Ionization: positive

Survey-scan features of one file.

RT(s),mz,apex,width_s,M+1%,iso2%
238,409.100,1.3e2,3,-,-
238,418.160,1.2e2,2,-,-
238,224.066,1.1e2,3,-,-
238,611.141,1.1e2,2,-,-
238,432.174,1.0e2,2,-,-
238,386.109,8.7e1,3,-,-
238,175.037,5.5e1,3,-,-
238,320.015,4.8e1,3,-,-
238,810.099,6.1e1,3,-,-
238,760.188,5.4e1,3,-,-
238,433.105,5.1e1,3,-,-
238,595.154,3.4e1,4,-,-
239,538.178,1.2e2,3,-,-
240,191.031,4.5e1,2,-,-
240,149.094,3.1e1,3,-,-
241,225.144,6.1e1,3,-,-
241,163.111,3.2e1,2,-,-
241,373.117,7.0e1,2,-,-
241,343.109,6.0e1,3,-,-
241,607.090,4.1e1,3,-,-
241,606.084,3.4e1,3,-,-
241,154.987,3.4e1,5,-,-
242,186.958,5.7e1,7,-,-
243,186.954,6.9e1,6,-,-
244,130.007,5.7e1,21,-,-
245,111.984,3.5e1,6,-,-
250,194.053,4.1e1,3,-,-
250,355.109,3.3e1,5,-,-
251,161.024,3.1e1,3,-,-
251,326.058,1.0e2,4,-,-
252,1035.353,4.9e1,3,-,-
253,903.235,4.4e1,3,-,-
253,476.290,4.1e1,4,-,-
253,1036.339,3.1e1,3,-,-
254,345.135,1.1e2,4,-,-
254,570.202,3.5e1,3,-,-
255,193.050,4.0e1,2,-,-
255,648.062,3.7e1,5,-,-
255,162.056,6.5e1,3,-,-
256,417.065,4.1e1,2,45,-
